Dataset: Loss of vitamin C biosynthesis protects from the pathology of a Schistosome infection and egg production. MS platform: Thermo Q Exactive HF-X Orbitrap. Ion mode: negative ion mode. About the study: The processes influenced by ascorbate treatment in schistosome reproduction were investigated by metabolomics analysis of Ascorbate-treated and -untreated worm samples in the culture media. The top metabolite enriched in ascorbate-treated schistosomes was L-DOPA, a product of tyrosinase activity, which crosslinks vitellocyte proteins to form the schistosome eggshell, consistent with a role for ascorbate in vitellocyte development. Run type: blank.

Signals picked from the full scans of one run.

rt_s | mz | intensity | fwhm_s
673 | 124.004 | 4.9e4 | 12
674 | 240.871 | 1.1e6 | 10
674 | 242.873 | 4.4e5 | 10
674 | 173.009 | 3.8e5 | 10
674 | 156.895 | 2.7e5 | 10
674 | 172.830 | 1.9e5 | 30
674 | 164.895 | 1.7e5 | 10
674 | 158.893 | 1.5e5 | 10
674 | 316.848 | 9.2e4 | 10
674 | 305.023 | 5.7e4 | 64
674 | 280.958 | 5.7e4 | 84
674 | 414.888 | 5.1e4 | 7
674 | 320.850 | 5.0e4 | 16
674 | 334.798 | 4.9e4 | 10
675 | 238.870 | 8.5e5 | 9
675 | 237.871 | 7.0e5 | 10
675 | 162.893 | 4.4e5 | 9
675 | 239.872 | 4.4e5 | 10
675 | 236.871 | 3.6e5 | 13
675 | 159.894 | 2.6e5 | 9
675 | 160.893 | 2.5e5 | 9
675 | 161.894 | 1.7e5 | 10
675 | 340.796 | 9.8e4 | 12
675 | 315.849 | 9.6e4 | 8
675 | 225.444 | 9.6e4 | 34
675 | 114.980 | 9.5e4 | 37
675 | 165.007 | 7.1e4 | 29
675 | 194.911 | 6.0e4 | 10
675 | 165.031 | 5.7e4 | 44
675 | 338.796 | 5.7e4 | 10
675 | 337.797 | 5.4e4 | 7
675 | 127.076 | 4.7e4 | 55
676 | 234.872 | 6.2e5 | 10
676 | 312.850 | 9.0e4 | 9
676 | 172.832 | 7.2e4 | 32
676 | 138.988 | 6.8e4 | 58
676 | 316.890 | 5.7e4 | 20
676 | 96.977 | 5.5e4 | 19
678 | 165.024 | 1.5e5 | 6
679 | 77.040 | 8.2e4 | 8
679 | 328.985 | 7.7e4 | 79
680 | 135.971 | 1.1e6 | 60
680 | 170.833 | 3.4e5 | 31
680 | 181.009 | 3.1e5 | 240
680 | 165.015 | 2.7e5 | 20
680 | 168.836 | 2.6e5 | 21
680 | 98.967 | 9.0e4 | 29
680 | 237.124 | 8.4e4 | 6
680 | 175.025 | 7.0e4 | 12
680 | 154.015 | 5.8e4 | 49
680 | 302.890 | 5.6e4 | 84
680 | 141.056 | 4.7e4 | 63
680 | 169.087 | 4.7e4 | 10
681 | 174.829 | 8.3e4 | 20
682 | 236.919 | 7.2e4 | 7
682 | 124.004 | 6.4e4 | 34
682 | 283.175 | 5.0e4 | 48
682 | 187.001 | 4.8e4 | 19
683 | 255.225 | 7.1e4 | 23
683 | 150.002 | 4.7e4 | 17
685 | 164.980 | 3.9e5 | 14
685 | 89.026 | 9.2e4 | 9
685 | 87.047 | 5.3e4 | 22
685 | 272.879 | 5.0e4 | 13
686 | 77.040 | 5.3e4 | 7
686 | 286.917 | 5.1e4 | 15
687 | 316.890 | 8.5e4 | 20
687 | 318.922 | 6.0e4 | 80
688 | 137.967 | 5.5e4 | 67
688 | 172.106 | 5.0e4 | 27
688 | 87.010 | 4.7e4 | 33
689 | 165.058 | 3.4e5 | 5
689 | 94.994 | 1.2e5 | 7
689 | 121.054 | 1.0e5 | 19
689 | 155.038 | 7.1e4 | 12
689 | 90.010 | 5.0e4 | 71
690 | 194.900 | 8.4e4 | 28
690 | 158.939 | 4.6e4 | 36
692 | 195.910 | 9.6e4 | 24
692 | 116.952 | 8.3e4 | 31
692 | 77.040 | 6.8e4 | 9
693 | 225.447 | 8.7e4 | 7
693 | 326.188 | 5.5e4 | 13
694 | 246.981 | 1.7e5 | 118
694 | 119.059 | 1.6e5 | 20
694 | 176.895 | 1.1e5 | 15
694 | 141.019 | 6.3e4 | 8
694 | 300.883 | 5.7e4 | 42
694 | 121.033 | 4.7e4 | 13
695 | 73.029 | 3.4e5 | 79
695 | 196.905 | 2.3e5 | 27
695 | 178.973 | 6.7e4 | 30
695 | 286.974 | 5.4e4 | 61
695 | 339.928 | 5.4e4 | 20
696 | 265.945 | 5.3e4 | 9
696 | 456.857 | 5.3e4 | 19
696 | 154.051 | 5.0e4 | 56
697 | 101.025 | 4.6e5 | 5
697 | 164.981 | 3.0e5 | 6
697 | 194.856 | 1.7e5 | 6
697 | 194.901 | 1.3e5 | 14
697 | 119.011 | 1.3e5 | 6
697 | 121.005 | 7.6e4 | 7
697 | 140.986 | 7.1e4 | 12
697 | 80.012 | 5.5e4 | 21
699 | 192.911 | 8.9e5 | 30
699 | 114.934 | 4.2e5 | 17
699 | 196.903 | 3.9e5 | 32
699 | 264.945 | 3.9e5 | 20
699 | 99.926 | 1.4e5 | 21
699 | 294.831 | 1.1e5 | 9
699 | 203.023 | 9.3e4 | 121
699 | 132.900 | 7.2e4 | 23
699 | 155.037 | 6.3e4 | 7
699 | 360.990 | 5.2e4 | 46
700 | 117.929 | 9.2e5 | 23
700 | 273.883 | 8.0e5 | 28
700 | 136.892 | 4.0e5 | 23
700 | 165.058 | 3.6e5 | 10
700 | 350.861 | 2.7e5 | 29
700 | 270.889 | 2.4e5 | 26
700 | 135.895 | 1.6e5 | 17
700 | 116.952 | 1.2e5 | 17
700 | 116.926 | 9.1e4 | 10
700 | 217.854 | 8.4e4 | 13
701 | 216.854 | 3.0e5 | 16
701 | 274.880 | 2.5e5 | 27
701 | 274.948 | 5.8e4 | 13
702 | 176.895 | 1.6e5 | 7
702 | 283.029 | 5.5e4 | 71
703 | 194.855 | 1.7e5 | 17
703 | 121.039 | 1.5e5 | 13
703 | 255.157 | 9.0e4 | 8
703 | 255.225 | 8.1e4 | 14
703 | 141.019 | 7.2e4 | 12
703 | 441.224 | 4.8e4 | 116
704 | 194.912 | 1.2e5 | 7
704 | 99.020 | 6.7e4 | 36
704 | 474.866 | 5.8e4 | 22
704 | 556.869 | 5.4e4 | 8
705 | 76.970 | 1.9e5 | 30
705 | 204.971 | 1.2e5 | 52
705 | 116.952 | 6.3e4 | 8
707 | 194.957 | 1.2e5 | 8
707 | 138.020 | 1.1e5 | 17
708 | 255.237 | 2.2e5 | 12
708 | 119.059 | 1.5e5 | 22
708 | 141.048 | 7.5e4 | 49
708 | 491.163 | 7.1e4 | 13
709 | 118.969 | 7.8e4 | 22
709 | 233.979 | 5.9e4 | 16
709 | 132.030 | 5.2e4 | 39
710 | 194.910 | 1.1e5 | 6
710 | 140.986 | 6.0e4 | 6
711 | 155.038 | 7.7e4 | 14
711 | 209.934 | 7.1e4 | 17
711 | 77.040 | 6.8e4 | 16
711 | 165.033 | 6.8e4 | 14
712 | 165.059 | 3.9e5 | 16
712 | 165.023 | 2.5e5 | 78
712 | 121.054 | 1.2e5 | 21
712 | 165.007 | 9.9e4 | 7
712 | 125.900 | 9.3e4 | 39
712 | 265.148 | 6.2e4 | 23
712 | 141.013 | 6.2e4 | 26
712 | 141.014 | 5.0e4 | 16
712 | 172.832 | 4.9e4 | 15
714 | 208.935 | 7.6e5 | 20
715 | 154.947 | 5.2e5 | 56
715 | 210.932 | 2.7e5 | 21
715 | 255.157 | 9.0e4 | 16
715 | 255.226 | 8.1e4 | 10
715 | 248.058 | 5.7e4 | 12
715 | 233.924 | 4.7e4 | 13
716 | 164.979 | 3.8e5 | 8
716 | 174.955 | 1.6e5 | 50
716 | 178.972 | 5.6e4 | 22
716 | 272.894 | 5.2e4 | 48
716 | 305.023 | 5.1e4 | 26
717 | 286.912 | 1.1e5 | 13
717 | 441.224 | 5.3e4 | 12
718 | 232.925 | 2.4e5 | 28
718 | 271.105 | 7.1e4 | 35
718 | 165.027 | 6.8e4 | 15
718 | 283.192 | 4.8e4 | 74
719 | 154.015 | 5.0e4 | 28
721 | 94.994 | 1.7e5 | 8
721 | 158.950 | 4.8e4 | 63
722 | 165.015 | 2.8e5 | 30
722 | 194.955 | 1.4e5 | 13
722 | 121.004 | 1.1e5 | 17
722 | 77.040 | 8.2e4 | 5
722 | 165.030 | 5.9e4 | 39
723 | 194.911 | 1.0e5 | 6
724 | 120.038 | 4.8e5 | 334
724 | 165.059 | 3.9e5 | 14
724 | 139.015 | 4.7e4 | 17
725 | 121.039 | 1.0e5 | 19
725 | 194.900 | 1.0e5 | 10
725 | 572.843 | 6.3e4 | 31
725 | 177.903 | 6.2e4 | 33
725 | 255.240 | 5.1e4 | 14
725 | 434.928 | 4.8e4 | 49
726 | 227.101 | 5.8e5 | 27
726 | 203.057 | 1.5e5 | 21
726 | 290.894 | 8.1e4 | 28
726 | 159.893 | 7.3e4 | 14
726 | 123.009 | 5.5e4 | 21
726 | 127.076 | 4.9e4 | 13
728 | 194.855 | 2.8e5 | 10
728 | 243.075 | 1.0e5 | 21
728 | 145.101 | 8.7e4 | 14
728 | 220.914 | 6.8e4 | 18
728 | 125.024 | 5.9e4 | 24
728 | 192.915 | 5.1e4 | 9
729 | 313.186 | 2.1e5 | 15
729 | 132.900 | 1.6e5 | 16
729 | 99.009 | 1.3e5 | 61
729 | 265.945 | 8.4e4 | 25
729 | 166.015 | 5.3e4 | 16
729 | 163.051 | 5.3e4 | 15
729 | 134.866 | 4.6e4 | 8
730 | 192.911 | 1.4e6 | 29
730 | 196.903 | 5.4e5 | 28
730 | 135.895 | 3.7e5 | 16
730 | 164.981 | 2.9e5 | 21
730 | 165.060 | 2.7e5 | 12
730 | 158.939 | 9.4e4 | 16
730 | 140.986 | 7.9e4 | 13
730 | 194.921 | 7.0e4 | 14
730 | 265.948 | 6.4e4 | 20
730 | 352.858 | 5.9e4 | 33
730 | 178.911 | 5.7e4 | 17
730 | 101.026 | 5.0e4 | 28
731 | 194.856 | 2.6e5 | 12
731 | 155.005 | 2.2e5 | 8
731 | 134.897 | 9.0e4 | 13
731 | 94.030 | 6.1e4 | 22
731 | 138.910 | 5.9e4 | 9
731 | 238.913 | 5.6e4 | 17
732 | 114.934 | 7.7e5 | 25
732 | 255.159 | 8.4e4 | 29
732 | 187.001 | 5.1e4 | 9
732 | 241.181 | 4.8e4 | 39
732 | 169.087 | 4.6e4 | 38
733 | 99.926 | 2.4e5 | 27
733 | 115.921 | 1.7e5 | 28
733 | 185.091 | 8.7e4 | 18
733 | 236.888 | 6.4e4 | 17
733 | 438.900 | 6.1e4 | 17
733 | 192.915 | 5.5e4 | 18
733 | 239.140 | 5.4e4 | 36
734 | 136.892 | 1.1e6 | 17
734 | 273.883 | 8.7e5 | 30
734 | 264.945 | 8.2e5 | 20
734 | 118.927 | 4.3e5 | 22
734 | 216.854 | 3.1e5 | 17
734 | 274.880 | 3.1e5 | 29
734 | 165.015 | 2.7e5 | 21
734 | 176.895 | 2.1e5 | 15
734 | 294.831 | 1.9e5 | 16
734 | 137.892 | 1.6e5 | 14
734 | 351.861 | 8.2e4 | 22
734 | 131.071 | 8.0e4 | 23
734 | 141.048 | 7.7e4 | 43
734 | 155.038 | 6.5e4 | 12
734 | 272.967 | 4.6e4 | 14
736 | 270.889 | 2.7e5 | 29
736 | 316.890 | 1.5e5 | 21
736 | 119.032 | 8.2e4 | 24
736 | 275.880 | 6.8e4 | 21
737 | 119.059 | 1.5e5 | 44
737 | 225.448 | 1.2e5 | 22
737 | 96.977 | 8.0e4 | 7
737 | 217.854 | 7.2e4 | 10
737 | 158.082 | 6.1e4 | 55
737 | 124.004 | 6.0e4 | 24
737 | 194.989 | 4.6e4 | 10
738 | 350.861 | 2.9e5 | 33
738 | 176.895 | 1.8e5 | 16
738 | 76.970 | 1.6e5 | 15
738 | 178.973 | 5.7e4 | 15
738 | 392.918 | 5.6e4 | 36
738 | 116.921 | 5.3e4 | 22
739 | 126.031 | 9.0e4 | 20
739 | 274.888 | 8.2e4 | 24
739 | 99.045 | 6.0e4 | 61
740 | 85.004 | 1.7e5 | 140
740 | 155.037 | 6.8e4 | 10
740 | 257.925 | 5.6e4 | 25
741 | 94.994 | 2.2e5 | 7
741 | 194.912 | 1.3e5 | 6
741 | 556.869 | 7.6e4 | 25
741 | 96.977 | 6.8e4 | 10
743 | 165.023 | 2.3e5 | 39
743 | 165.006 | 8.0e4 | 50
743 | 77.040 | 7.5e4 | 35
743 | 193.911 | 7.1e4 | 24
743 | 124.004 | 5.9e4 | 25
743 | 194.891 | 5.7e4 | 21
743 | 123.056 | 5.3e4 | 54
743 | 233.155 | 4.8e4 | 28
743 | 300.492 | 4.8e4 | 72
744 | 194.854 | 2.0e5 | 15
744 | 111.020 | 1.9e5 | 142
744 | 197.903 | 1.2e5 | 29
744 | 248.057 | 4.8e4 | 15
745 | 142.051 | 1.7e5 | 135
745 | 99.009 | 1.1e5 | 48
745 | 213.186 | 8.1e4 | 51
746 | 164.979 | 3.6e5 | 15
746 | 119.011 | 1.6e5 | 14
746 | 76.970 | 1.4e5 | 7
746 | 255.156 | 8.8e4 | 27
747 | 94.994 | 2.4e5 | 6
747 | 172.106 | 5.9e4 | 17
747 | 90.010 | 5.7e4 | 8
747 | 200.961 | 4.9e4 | 12
748 | 137.004 | 1.2e6 | 73
748 | 165.022 | 3.0e5 | 14
748 | 119.038 | 5.8e4 | 7
749 | 165.059 | 4.2e5 | 15
749 | 225.448 | 1.0e5 | 15
749 | 112.937 | 8.4e4 | 9
749 | 155.037 | 7.2e4 | 15
749 | 283.029 | 6.1e4 | 9
749 | 341.192 | 5.5e4 | 22
749 | 154.015 | 4.6e4 | 36
751 | 337.111 | 6.4e4 | 22
751 | 141.030 | 5.1e4 | 38
751 | 125.036 | 4.9e4 | 12
752 | 283.255 | 7.2e4 | 59
752 | 174.101 | 7.2e4 | 23
752 | 165.006 | 6.1e4 | 35
752 | 302.948 | 4.7e4 | 6
753 | 135.971 | 8.3e5 | 119
753 | 116.905 | 8.4e4 | 31
753 | 96.977 | 6.3e4 | 9
753 | 164.012 | 5.1e4 | 16
754 | 255.108 | 5.9e5 | 22
754 | 76.970 | 1.6e5 | 27
754 | 116.952 | 8.7e4 | 17
754 | 132.086 | 7.8e4 | 8
754 | 160.949 | 6.3e4 | 27
755 | 155.004 | 2.5e5 | 169
755 | 156.078 | 9.5e4 | 15
755 | 271.082 | 9.2e4 | 20
755 | 125.024 | 6.4e4 | 25
755 | 293.064 | 6.0e4 | 22
755 | 233.060 | 5.2e4 | 18
755 | 237.871 | 5.1e4 | 37
755 | 352.105 | 4.8e4 | 53
755 | 432.899 | 4.8e4 | 16
756 | 231.063 | 1.4e5 | 21
756 | 485.026 | 6.0e4 | 14
756 | 173.100 | 4.7e4 | 9
758 | 131.083 | 8.9e5 | 21
758 | 174.108 | 2.9e5 | 20
758 | 165.015 | 2.9e5 | 8
758 | 137.987 | 5.8e4 | 23
759 | 235.954 | 1.5e5 | 57
759 | 369.198 | 1.0e5 | 15
760 | 178.060 | 8.5e4 | 20
760 | 257.991 | 5.6e4 | 68
760 | 272.895 | 5.0e4 | 49
760 | 99.045 | 4.8e4 | 32
761 | 164.980 | 4.1e5 | 30
761 | 165.023 | 2.6e5 | 37
761 | 309.171 | 1.1e5 | 139
761 | 181.014 | 6.7e4 | 32
761 | 199.098 | 5.8e4 | 48
761 | 239.140 | 5.3e4 | 52
761 | 174.041 | 5.3e4 | 30
761 | 141.013 | 5.0e4 | 62
763 | 255.309 | 9.0e4 | 59
763 | 196.065 | 6.7e4 | 16
763 | 234.976 | 4.7e4 | 12
764 | 194.957 | 1.4e5 | 17
764 | 141.048 | 6.9e4 | 16
764 | 155.038 | 6.8e4 | 25
764 | 255.241 | 6.4e4 | 14
764 | 277.090 | 6.1e4 | 24
764 | 220.887 | 5.0e4 | 45
766 | 94.994 | 2.7e5 | 6
766 | 255.225 | 7.0e4 | 18
766 | 165.033 | 6.7e4 | 7
766 | 79.957 | 5.2e4 | 76
766 | 167.058 | 4.7e4 | 45
768 | 165.024 | 2.4e5 | 9
768 | 196.970 | 1.4e5 | 38
768 | 194.855 | 9.7e4 | 27
768 | 165.027 | 6.3e4 | 10
768 | 240.970 | 5.9e4 | 114
768 | 141.014 | 4.7e4 | 14
770 | 232.925 | 2.6e5 | 122
770 | 96.009 | 1.0e5 | 81
770 | 90.028 | 5.2e4 | 57
770 | 116.952 | 4.9e4 | 21
770 | 292.892 | 4.8e4 | 20
771 | 194.957 | 8.7e4 | 36
